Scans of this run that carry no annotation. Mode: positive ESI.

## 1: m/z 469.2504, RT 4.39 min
TOP, over 60% at m/z 467.2596.
HIGH, 25 to 60% at m/z 399.2870; 466.2484.
MID, 5 to 25% at m/z 89.0585; 105.0684; 124.0848; 129.1008; 133.0875; 161.1327; 165.0931; 167.1087; 171.0961; 181.0918; 199.1361; 267.1945; 286.1091; 301.1502; 307.1934; 393.2336; 419.7514; 451.2293; 467.1453.

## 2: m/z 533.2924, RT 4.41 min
TOP, over 60% at m/z 531.2972.
HIGH, 25 to 60% at m/z 157.0834; 177.1134; 193.1107; 303.1572; 333.1633; 333.1971; 341.1959; 345.1885; 359.2114; 416.2305; 497.2767; 515.2687; 515.3264.
MID, 5 to 25% at m/z 133.0847; 175.0730; 291.1560; 356.2223; 387.2089; 433.2585; 477.3190; 499.2631.

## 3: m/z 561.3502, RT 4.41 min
TOP, over 60% at m/z 89.0574; 559.3129.
HIGH, 25 to 60% at m/z 81.0715; 153.0932; 177.1133; 179.1024; 217.1206; 293.1716; 401.2116; 447.2690; 541.3119; 558.3159.
MID, 5 to 25% at m/z 115.0711; 133.0832; 143.0894; 151.0386; 171.1167; 245.1401; 249.1753; 307.1365; 427.2474; 442.9182.

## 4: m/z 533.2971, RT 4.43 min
TOP, over 60% at m/z 531.2965.
HIGH, 25 to 60% at m/z 133.0838; 228.1302; 245.1398; 477.2785; 497.2874; 515.2787; 531.3560.
MID, 5 to 25% at m/z 89.0609; 109.0678; 183.1015; 207.1015; 273.1378; 303.1674; 333.1692; 373.2221; 387.2017; 401.2295; 419.2398; 419.2648; 495.2899; 499.3224.

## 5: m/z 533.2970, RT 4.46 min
TOP, over 60% at m/z 531.2948.
HIGH, 25 to 60% at m/z 115.0738; 419.2350; 531.1971.
MID, 5 to 25% at m/z 89.0570; 163.1136; 173.1098; 191.1447; 193.0902; 245.1409; 267.1219; 291.1541; 307.1463; 317.1681; 327.1656; 331.1532; 363.2054; 373.1867; 417.1890; 477.2945; 515.2941; 516.2964.

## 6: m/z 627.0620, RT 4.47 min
TOP, over 60% at m/z 624.0375.
HIGH, 25 to 60% at m/z 625.2946.
MID, 5 to 25% at m/z 125.0950; 165.0928; 177.1152; 245.9393; 246.9112; 265.1506; 283.1593; 311.9533; 312.9915; 343.1852; 375.2056; 477.9970; 541.0042; 553.3076; 607.3714; 623.0283; 623.8538; 624.3357; 625.0376; 625.2485.

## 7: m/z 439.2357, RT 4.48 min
TOP, over 60% at m/z 439.2327.
HIGH, 25 to 60% at m/z 437.2676.
MID, 5 to 25% at m/z 119.0885; 137.0602; 139.0842; 173.0716; 183.1060; 189.0809; 194.0260; 195.0992; 207.0964; 213.1153; 228.0976; 233.1337; 266.1779; 267.1518; 281.1802; 286.1687; 294.1179; 312.1690; 401.2629; 436.2695.

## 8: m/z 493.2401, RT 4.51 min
TOP, over 60% at m/z 493.2447.
HIGH, 25 to 60% at m/z 491.2636; 491.2924.
MID, 5 to 25% at m/z 101.0596; 133.0830; 165.0917; 166.0610; 175.1148; 221.1306; 225.1377; 249.1121; 267.1582; 279.1277; 305.1404; 375.1970; 457.2930; 473.2465; 473.2898; 477.3008; 477.3293; 490.2519; 490.2851.

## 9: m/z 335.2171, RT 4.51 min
TOP, over 60% at m/z 335.2177.
HIGH, 25 to 60% at m/z 333.2036.
MID, 5 to 25% at m/z 101.0243; 127.1094; 134.0758; 142.0458; 143.0895; 177.0543; 193.0861; 207.0599; 213.0393; 214.0316; 219.1028; 222.1383; 226.1221; 249.1241; 271.1401; 291.0848; 299.2021; 317.2104; 318.2104; 333.1531.

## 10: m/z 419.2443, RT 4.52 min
TOP, over 60% at m/z 419.2421.
MID, 5 to 25% at m/z 141.0936; 189.1156; 196.0447; 227.1308; 229.1447; 230.1435; 399.2400; 400.2508; 417.2214; 417.2629.
LOW, up to 5% at m/z 95.0527; 137.0594; 183.1227; 245.1137; 361.2354; 383.2307; 384.2595; 402.2351; 403.2474; 403.2741; 405.2775.

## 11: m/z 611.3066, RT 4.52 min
TOP, over 60% at m/z 611.3049.
HIGH, 25 to 60% at m/z 609.3204; 609.3584.
MID, 5 to 25% at m/z 133.0859; 155.1072; 175.1093; 183.1020; 207.1392; 263.1710; 352.7360; 410.2349; 511.0329; 557.3404; 591.3355; 592.3533; 607.3089; 608.3472; 609.2250.
LOW, up to 5% at m/z 249.1761; 393.1831; 423.2051; 522.3002.

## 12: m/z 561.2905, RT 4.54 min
TOP, over 60% at m/z 213.1109; 559.3317; 561.2874.
HIGH, 25 to 60% at m/z 89.0590; 133.0882; 177.1007; 199.1018; 245.1353; 259.1419; 311.2241; 373.1850; 387.2024; 401.2196; 402.2171; 435.2258; 461.2620; 543.2772; 559.2877.
MID, 5 to 25% at m/z 125.0951; 371.1454; 380.2109; 419.2397.

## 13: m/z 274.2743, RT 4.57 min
TOP, over 60% at m/z 274.2755.
MID, 5 to 25% at m/z 256.2640.
LOW, up to 5% at m/z 88.0466; 111.0854; 119.0710; 138.0424; 141.1045; 150.1054; 166.0777; 179.0210; 179.1414; 183.0379; 183.1207; 187.0906; 190.0743; 205.0973; 217.1658; 223.1237; 235.1273; 254.1199; 257.1794; 259.1382.

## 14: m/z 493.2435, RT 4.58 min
TOP, over 60% at m/z 493.2402.
HIGH, 25 to 60% at m/z 491.2636; 491.2983.
MID, 5 to 25% at m/z 116.0797; 125.0945; 145.1032; 161.0895; 163.0699; 165.0973; 177.1115; 178.1109; 207.1334; 239.1476; 243.1212; 293.1125; 353.2413; 363.2001; 391.2474; 431.2392; 439.2809; 459.3121; 490.2678.

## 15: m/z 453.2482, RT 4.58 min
TOP, over 60% at m/z 451.2625; 453.2446.
MID, 5 to 25% at m/z 95.0564; 127.0808; 135.0834; 153.0960; 155.1098; 165.0584; 171.0338; 191.1084; 195.1022; 197.1160; 207.0604; 221.1526; 223.1589; 273.1821; 282.1409; 337.0640; 381.1930; 419.2607; 450.9288; 451.1985.

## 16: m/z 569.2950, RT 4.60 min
TOP, over 60% at m/z 569.2932.
MID, 5 to 25% at m/z 87.0457; 89.0615; 99.0768; 124.0807; 131.0867; 133.0844; 177.0537; 177.1112; 185.0850; 191.1189; 249.1076; 297.1666; 395.2160; 409.1772; 517.3146; 551.2946; 551.3375; 566.3749; 567.3115; 567.3594; 567.3857.

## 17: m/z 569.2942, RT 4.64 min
TOP, over 60% at m/z 569.2928.
MID, 5 to 25% at m/z 133.0857; 165.0909; 177.1112; 222.1268; 261.1519; 289.1751; 361.1872; 381.1909; 415.2316; 513.3028; 549.3000; 553.3278; 566.0270; 566.3730; 566.4717; 567.3063; 567.3759.
LOW, up to 5% at m/z 161.0931; 319.1403; 383.2244; 397.2160.

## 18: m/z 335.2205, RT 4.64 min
TOP, over 60% at m/z 335.2184.
MID, 5 to 25% at m/z 108.0823; 109.1040; 149.1033; 196.0708; 223.0951; 319.2071; 333.1659; 333.2102.
LOW, up to 5% at m/z 125.0547; 145.1043; 149.1318; 184.0028; 194.0882; 195.1565; 201.1754; 212.0870; 241.1168; 289.1558; 303.1356; 315.1860; 318.2128.

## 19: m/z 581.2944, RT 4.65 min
TOP, over 60% at m/z 579.3472; 581.2938.
HIGH, 25 to 60% at m/z 578.3516.
MID, 5 to 25% at m/z 133.0857; 133.1037; 134.0864; 137.0993; 177.1151; 193.1239; 211.0929; 221.1592; 247.1727; 263.1327; 264.1300; 291.1801; 353.1953; 363.2111; 395.1996; 421.1921; 463.2621; 561.3472; 578.3077.

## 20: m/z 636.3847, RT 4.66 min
TOP, over 60% at m/z 633.3594.
HIGH, 25 to 60% at m/z 133.0843; 173.1180; 261.1534; 435.2450; 599.3092; 633.4250; 634.3545.
MID, 5 to 25% at m/z 97.1014; 147.0970; 171.1035; 173.0893; 177.1171; 207.0951; 225.0837; 269.1260; 335.2438; 385.2446; 433.2245; 437.2225; 579.3555; 597.3396.

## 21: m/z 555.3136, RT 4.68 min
TOP, over 60% at m/z 555.3129.
MID, 5 to 25% at m/z 133.0869; 184.0731; 227.1274; 245.1241; 277.2171; 310.1902; 395.2028; 552.3165; 553.2690; 553.3189.
LOW, up to 5% at m/z 111.0817; 153.0892; 159.0939; 191.1255; 209.1183; 217.1296; 369.2007; 465.2789; 508.1827; 521.3389; 551.3168.

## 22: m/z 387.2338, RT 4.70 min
TOP, over 60% at m/z 387.2336.
MID, 5 to 25% at m/z 132.0872; 135.0791; 145.1039; 154.0664; 164.0546; 183.1014; 184.0725; 188.1438; 189.1193; 191.1455; 226.1230; 227.0919; 265.0551; 280.2492; 308.2303; 349.2369; 351.0878; 351.2093; 365.1716; 367.3369; 385.2505.

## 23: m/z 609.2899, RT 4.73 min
TOP, over 60% at m/z 609.2915.
MID, 5 to 25% at m/z 89.0611; 109.1028; 115.0736; 130.0828; 133.0827; 167.0673; 177.1117; 184.0691; 199.1037; 227.1302; 259.0619; 366.8712; 423.2025; 453.1901; 465.2654; 471.1956; 539.2807; 605.8733; 606.3353; 606.3984; 607.3374.

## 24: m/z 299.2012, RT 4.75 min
TOP, over 60% at m/z 299.2034.
HIGH, 25 to 60% at m/z 145.1018.
MID, 5 to 25% at m/z 83.0845; 97.1038; 101.0949; 107.0849; 121.1034; 127.0761; 133.0661; 134.1061; 134.8593; 142.0918; 154.0779; 171.1061; 225.1847; 235.2398; 251.1122; 253.1901; 271.2101; 279.1671; 287.0214; 297.2055.

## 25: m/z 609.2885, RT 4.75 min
TOP, over 60% at m/z 609.2910.
HIGH, 25 to 60% at m/z 607.3156; 607.3458.
MID, 5 to 25% at m/z 89.0573; 115.0742; 133.0865; 141.0901; 146.0951; 155.0985; 163.1091; 168.1077; 173.1007; 177.1096; 228.1470; 229.1365; 353.2234; 389.2021; 423.2029; 539.2751; 589.3760; 606.3383; 606.4207.

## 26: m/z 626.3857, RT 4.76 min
TOP, over 60% at m/z 623.0311.
HIGH, 25 to 60% at m/z 624.0341.
MID, 5 to 25% at m/z 541.0088; 624.3173; 624.3514.
LOW, up to 5% at m/z 133.0883; 189.1157; 243.9416; 246.9186; 263.0821; 267.9421; 287.9433; 333.9429; 393.9755; 394.9814; 476.9897; 540.0062; 559.0135; 622.0336; 623.3058; 623.3347; 623.4230.

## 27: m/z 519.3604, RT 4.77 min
TOP, over 60% at m/z 517.2787; 517.3188.
HIGH, 25 to 60% at m/z 359.2427; 501.3396.
MID, 5 to 25% at m/z 133.0881; 143.1083; 146.0877; 159.1222; 173.1318; 205.0864; 238.1262; 257.1626; 308.1656; 407.2157; 407.2913; 446.2641; 461.2803; 485.1937; 501.2931; 502.3371; 516.2731; 516.3015.

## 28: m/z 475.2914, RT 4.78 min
TOP, over 60% at m/z 473.2446; 473.2845.
HIGH, 25 to 60% at m/z 97.0699; 121.1000; 123.0420; 133.1027; 171.1003; 187.1150; 225.0951; 271.1796; 287.1506; 291.2034; 301.6833; 313.1253; 316.2847; 336.1502; 339.2375; 353.2239; 360.6603; 443.2770; 457.3274; 461.2794.

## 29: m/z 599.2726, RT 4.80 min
TOP, over 60% at m/z 599.2679.
HIGH, 25 to 60% at m/z 89.0587; 411.1680; 596.3116; 597.3021; 597.3494.
MID, 5 to 25% at m/z 101.0595; 115.0785; 131.0733; 147.1016; 166.0891; 169.0876; 173.1187; 177.1021; 189.1160; 195.1125; 231.0537; 305.1587; 327.2029; 505.7675; 583.3427; 585.3289.

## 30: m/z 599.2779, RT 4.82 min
TOP, over 60% at m/z 596.3083; 597.3082; 597.3356; 599.2709.
HIGH, 25 to 60% at m/z 89.0619; 133.0835; 171.1371; 177.1117; 415.2276.
MID, 5 to 25% at m/z 121.1018; 123.0824; 127.1107; 158.0931; 191.1369; 213.1119; 231.0533; 265.1647; 318.2632; 411.1750; 443.2324; 549.3376; 584.3198.

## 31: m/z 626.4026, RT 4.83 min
TOP, over 60% at m/z 623.0297.
HIGH, 25 to 60% at m/z 624.0322.
MID, 5 to 25% at m/z 89.0574; 133.0873; 331.9556; 541.0095; 622.0315; 623.2944; 623.3589; 624.3292.
LOW, up to 5% at m/z 133.0505; 171.1362; 177.1116; 225.9345; 227.9238; 245.9392; 287.9477; 289.9422; 352.9579; 414.9735; 456.9915; 477.9899.

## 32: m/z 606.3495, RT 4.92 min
TOP, over 60% at m/z 571.3091; 603.3530.
HIGH, 25 to 60% at m/z 89.0586; 115.0760; 117.0873; 129.0901; 133.0844; 171.1020; 177.1099; 231.1205; 241.1444; 399.2247; 401.2191; 415.2111; 553.3088; 554.3056; 603.2816; 604.3867.
MID, 5 to 25% at m/z 153.0928; 168.1101; 572.3057; 591.3105.

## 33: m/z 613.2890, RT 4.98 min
TOP, over 60% at m/z 613.2918.
HIGH, 25 to 60% at m/z 425.1879; 611.3064.
MID, 5 to 25% at m/z 89.0596; 133.0842; 157.0881; 177.1123; 227.0564; 227.1285; 239.1308; 245.1429; 258.1122; 263.0836; 301.0905; 415.1776; 419.2272; 430.2511; 453.1839; 483.3014; 595.3804; 597.3445; 610.3688.

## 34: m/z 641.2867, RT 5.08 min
TOP, over 60% at m/z 641.2855.
HIGH, 25 to 60% at m/z 227.1284; 263.0803; 453.1825.
MID, 5 to 25% at m/z 103.0734; 125.0968; 147.1039; 173.1262; 181.1241; 227.0581; 245.0689; 246.0720; 293.1986; 454.1850; 455.1931; 471.1906; 614.3444; 625.3183; 638.3298; 638.4092; 639.2845; 639.3445.

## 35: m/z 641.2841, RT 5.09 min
TOP, over 60% at m/z 641.2849.
HIGH, 25 to 60% at m/z 227.1241; 453.1813.
MID, 5 to 25% at m/z 89.0583; 103.0737; 133.0871; 155.1080; 184.1170; 190.1190; 209.0483; 217.1228; 227.0585; 228.1431; 245.0712; 263.0887; 413.2476; 435.2451; 470.2501; 638.3382; 638.3852; 639.3308; 639.3727.

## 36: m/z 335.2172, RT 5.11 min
TOP, over 60% at m/z 335.2171.
MID, 5 to 25% at m/z 109.1025; 131.0811; 171.1367; 183.1758; 185.1633; 209.0449; 215.1474; 231.0492; 237.1515; 238.1891; 239.0584; 239.0897; 248.1169; 269.2025; 275.1955; 276.1254; 287.2078; 291.1504; 314.1659; 319.2710; 333.1982.

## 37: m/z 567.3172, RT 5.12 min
TOP, over 60% at m/z 567.3133.
HIGH, 25 to 60% at m/z 565.3390.
MID, 5 to 25% at m/z 89.0575; 102.0656; 128.0673; 133.0874; 134.0555; 153.0927; 171.0649; 173.1288; 177.1132; 191.1251; 197.1890; 215.1626; 395.2062; 406.6927; 409.2218; 480.2924; 556.5733; 564.3608; 565.0843; 565.3017.

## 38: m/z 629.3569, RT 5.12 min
TOP, over 60% at m/z 626.3219.
HIGH, 25 to 60% at m/z 89.0579; 133.1003; 387.2453; 627.3378; 627.3961.
MID, 5 to 25% at m/z 115.0724; 125.0947; 133.0865; 173.1108; 177.1057; 221.1334; 227.1302; 245.1367; 247.1284; 259.1590; 261.1487; 335.2199; 407.2207; 438.2150; 441.2478; 625.3330.

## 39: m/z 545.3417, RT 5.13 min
TOP, over 60% at m/z 133.0966; 137.0965; 161.0932; 543.3279.
HIGH, 25 to 60% at m/z 89.0609; 97.0639; 111.0712; 157.0871; 177.0964; 212.1728; 221.2182; 223.1481; 227.1362; 239.1519; 375.1582; 407.2794; 415.2424; 430.2715; 499.3140; 529.2737; 529.3734; 537.2812.

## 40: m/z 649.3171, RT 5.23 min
TOP, over 60% at m/z 649.3189.
HIGH, 25 to 60% at m/z 133.0851; 647.3912.
MID, 5 to 25% at m/z 87.0436; 115.0741; 163.0760; 173.0990; 177.1108; 184.0740; 189.1143; 193.1230; 202.1156; 227.1258; 279.1667; 291.2000; 315.1484; 525.3078; 541.5758; 571.3525; 641.3830; 646.3683; 647.2916.

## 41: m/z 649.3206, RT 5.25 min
TOP, over 60% at m/z 649.3251.
MID, 5 to 25% at m/z 89.0600; 113.0610; 133.0882; 147.0998; 177.1081; 227.1258; 235.1537; 249.1175; 251.1335; 257.1646; 283.1156; 421.2263; 422.2275; 473.3284; 511.8062; 537.3140; 642.3807; 646.3796; 647.3484; 647.3848; 647.7283.

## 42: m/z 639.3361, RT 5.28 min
TOP, over 60% at m/z 639.3383.
HIGH, 25 to 60% at m/z 133.0854; 177.1120; 637.3552.
MID, 5 to 25% at m/z 89.0612; 102.0642; 115.0756; 116.0797; 143.0985; 153.0947; 191.1262; 279.1718; 293.2118; 311.2057; 336.1713; 369.2335; 381.2454; 435.2492; 451.2284; 635.7148; 636.3729; 637.0414.

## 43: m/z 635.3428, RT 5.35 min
TOP, over 60% at m/z 635.3382.
MID, 5 to 25% at m/z 89.0622; 123.0397; 131.0818; 199.1195; 244.1687; 249.1069; 331.1778; 335.1861; 475.2383; 615.3303; 632.3052; 632.3680; 633.2817; 633.3742; 633.4327.
LOW, up to 5% at m/z 113.0652; 124.0805; 213.1091; 227.1265; 235.1538; 569.2667.

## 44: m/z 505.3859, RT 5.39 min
TOP, over 60% at m/z 350.3172; 505.3830.
HIGH, 25 to 60% at m/z 225.0985.
MID, 5 to 25% at m/z 167.0951; 351.3198; 502.3211; 503.2548; 503.2969; 503.3425.
LOW, up to 5% at m/z 121.1017; 133.0895; 153.1247; 155.0906; 163.1592; 274.1273; 315.1573; 328.2055; 329.2264; 445.0600; 453.3321; 487.3387; 488.3293.

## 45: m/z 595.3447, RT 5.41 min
TOP, over 60% at m/z 593.3334; 595.3452.
HIGH, 25 to 60% at m/z 593.4531.
MID, 5 to 25% at m/z 85.0639; 89.0602; 147.1107; 161.0927; 169.0894; 177.1150; 187.1132; 191.1277; 215.1527; 227.1285; 283.1943; 341.2070; 409.2227; 437.2557; 526.2930; 547.3356; 592.3093; 592.3538; 592.4498.

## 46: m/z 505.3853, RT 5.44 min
TOP, over 60% at m/z 350.3173; 505.3859.
HIGH, 25 to 60% at m/z 503.3231.
MID, 5 to 25% at m/z 225.0979; 226.1037; 351.3213.
LOW, up to 5% at m/z 89.0591; 103.0737; 144.0781; 171.1667; 253.1160; 259.1870; 275.1496; 281.2963; 309.2125; 347.1955; 352.3325; 453.3321; 485.3289; 487.3184; 493.4859; 503.2552.

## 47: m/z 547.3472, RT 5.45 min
TOP, over 60% at m/z 547.3488.
HIGH, 25 to 60% at m/z 545.3049; 545.3493.
MID, 5 to 25% at m/z 83.0898; 89.0606; 127.1118; 179.1057; 199.1080; 319.1612; 332.2076; 385.2302; 392.2594; 437.2578; 440.1769; 449.3355; 467.3097; 526.3595; 530.3672; 544.2831; 544.3324.
LOW, up to 5% at m/z 159.0687; 461.2437.

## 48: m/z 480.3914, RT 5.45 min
TOP, over 60% at m/z 350.3162; 480.3904.
HIGH, 25 to 60% at m/z 405.1660.
MID, 5 to 25% at m/z 89.0570; 95.0834; 139.1174; 199.1197; 199.1729; 200.0970; 200.1724; 207.0973; 240.2561; 281.2961; 324.3450; 351.3293; 352.3117; 387.1484; 423.1788; 453.3531; 478.2849; 478.3714; 478.4091.

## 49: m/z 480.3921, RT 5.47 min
TOP, over 60% at m/z 480.3907.
HIGH, 25 to 60% at m/z 350.3173.
MID, 5 to 25% at m/z 123.0823; 199.1722; 200.1057; 200.1742; 232.1427; 240.2673; 281.2939; 351.1311; 351.3203; 371.2029; 405.1551; 428.1772; 459.7801; 478.2841; 478.3582; 478.4147.
LOW, up to 5% at m/z 89.0671; 133.0968; 156.1105; 277.0079.

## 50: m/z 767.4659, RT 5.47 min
TOP, over 60% at m/z 767.4700.
HIGH, 25 to 60% at m/z 765.4091.
MID, 5 to 25% at m/z 177.1148; 199.1712; 331.1745; 499.2419; 763.4152; 764.3925; 764.4554.
LOW, up to 5% at m/z 97.0608; 109.0726; 121.0783; 161.1360; 257.8034; 273.1931; 281.1666; 480.2909; 562.3115; 579.3736; 625.3582; 747.4763; 764.5336.

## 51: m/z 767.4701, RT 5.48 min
TOP, over 60% at m/z 767.4651.
HIGH, 25 to 60% at m/z 765.4442.
MID, 5 to 25% at m/z 89.0612; 116.0574; 133.0877; 181.1212; 206.1338; 215.1315; 227.1249; 250.1568; 351.2214; 371.2077; 395.2430; 414.2142; 433.2829; 538.6561; 554.8212; 672.4396; 763.4428; 763.5197; 764.4194; 764.8229.

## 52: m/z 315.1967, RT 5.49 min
TOP, over 60% at m/z 315.1973.
HIGH, 25 to 60% at m/z 187.1126.
MID, 5 to 25% at m/z 188.1128; 199.1155; 213.1295; 227.1445; 313.1824.
LOW, up to 5% at m/z 117.0703; 125.0941; 129.0716; 131.0864; 145.0613; 145.0976; 147.0746; 171.0824; 173.0981; 200.1161; 210.1371; 214.1327; 269.1881; 277.1889; 279.2360.

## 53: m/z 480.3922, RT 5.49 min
TOP, over 60% at m/z 480.3911.
HIGH, 25 to 60% at m/z 350.3175.
MID, 5 to 25% at m/z 199.1679; 200.1027; 281.2941; 351.3195; 405.1657; 477.2843; 478.4057.
LOW, up to 5% at m/z 133.0876; 159.1145; 199.1174; 240.2706; 241.2703; 282.2953; 352.3239; 368.3336; 392.1565; 459.3044; 477.3287; 478.3477; 478.8676.

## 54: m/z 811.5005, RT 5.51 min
TOP, over 60% at m/z 811.5035.
HIGH, 25 to 60% at m/z 809.4291.
MID, 5 to 25% at m/z 109.1011; 125.1007; 133.0847; 199.1827; 250.1608; 267.1639; 307.1756; 317.1658; 337.2094; 339.1929; 419.2305; 431.1937; 520.3472; 713.4282; 754.2855; 807.5035; 808.4368; 808.4777; 809.2570; 809.5201.

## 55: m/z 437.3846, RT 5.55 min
TOP, over 60% at m/z 437.3850.
MID, 5 to 25% at m/z 157.0956; 435.3184; 435.3664.
LOW, up to 5% at m/z 117.0896; 121.0976; 139.0880; 143.0516; 145.1060; 155.0833; 158.0993; 166.0617; 200.1489; 218.1038; 237.1194; 239.1455; 293.2062; 341.2401; 351.2595; 376.8568; 435.2383; 435.2754.

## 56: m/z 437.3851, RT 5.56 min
TOP, over 60% at m/z 437.3857.
MID, 5 to 25% at m/z 157.0971; 435.3202; 435.3703.
LOW, up to 5% at m/z 111.0806; 114.0527; 126.1039; 133.0850; 139.0899; 155.0825; 156.0885; 158.0932; 183.0784; 199.1290; 201.0956; 239.1157; 254.0980; 295.2404; 307.3127; 409.1897; 435.2342; 435.2761.

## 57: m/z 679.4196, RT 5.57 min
TOP, over 60% at m/z 679.4124.
MID, 5 to 25% at m/z 89.0581; 102.0650; 143.1042; 363.1939; 491.3181; 676.3893; 677.3826.
LOW, up to 5% at m/z 184.0653; 201.1138; 215.1284; 233.1545; 325.2067; 331.1875; 377.1419; 392.2260; 419.1634; 433.3030; 520.3013; 604.8930; 676.3333; 676.7525.

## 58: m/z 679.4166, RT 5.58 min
TOP, over 60% at m/z 679.4189.
MID, 5 to 25% at m/z 133.0906; 184.0697; 236.8116; 491.3135; 661.4247; 676.4161; 677.3577; 677.4407.
LOW, up to 5% at m/z 136.0794; 141.0908; 210.1222; 239.1331; 307.1936; 345.2191; 349.1778; 371.1743; 395.2730; 449.2685; 454.2481; 546.3262; 659.4225.

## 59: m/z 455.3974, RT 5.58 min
TOP, over 60% at m/z 282.2789; 455.4003.
HIGH, 25 to 60% at m/z 157.0981.
MID, 5 to 25% at m/z 85.1010; 113.0720; 139.0890; 158.0972; 174.1314; 175.1292; 183.1135; 185.1319; 283.2820; 290.1614; 296.2643; 301.1803; 375.2170; 419.1537; 430.2014; 437.3826; 438.3807; 439.3055; 453.2911.

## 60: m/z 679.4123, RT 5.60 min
TOP, over 60% at m/z 679.4160.
HIGH, 25 to 60% at m/z 677.3641.
MID, 5 to 25% at m/z 87.0832; 133.0839; 137.0915; 149.0892; 184.0720; 287.1707; 289.1801; 311.1940; 329.1995; 349.1854; 398.2205; 475.2281; 485.3246; 491.3112; 515.3175; 516.3253; 655.3808; 656.3735; 660.4230; 676.4245.

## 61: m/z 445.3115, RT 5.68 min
TOP, over 60% at m/z 445.3143.
MID, 5 to 25% at m/z 240.9840; 277.0031; 365.1503; 401.1634; 419.1772; 442.1911.
LOW, up to 5% at m/z 121.1037; 147.0789; 159.1166; 225.0713; 225.1676; 275.6994; 295.0154; 383.1443; 383.1873; 384.1614; 397.2558; 410.7564; 429.3012; 443.2935; 443.3261.

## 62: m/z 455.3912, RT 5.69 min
TOP, over 60% at m/z 455.3979.
HIGH, 25 to 60% at m/z 282.2798.
MID, 5 to 25% at m/z 85.0676; 89.0585; 113.0746; 141.1189; 157.0949; 174.1180; 181.1177; 189.1659; 193.1527; 213.1872; 221.1474; 243.1469; 283.2809; 293.2069; 326.3090; 394.3320; 430.1964; 437.3433; 439.3263; 453.4025.

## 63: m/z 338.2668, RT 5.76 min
TOP, over 60% at m/z 338.2689.
MID, 5 to 25% at m/z 85.1031; 133.0653; 134.0909; 150.1438; 156.0710; 179.1126; 195.1210; 266.1100; 278.1666; 293.1700; 294.2286; 305.2098; 306.9660; 319.2362; 320.1895; 321.2524; 325.6676; 331.1955; 335.2225; 336.1613; 336.2354.
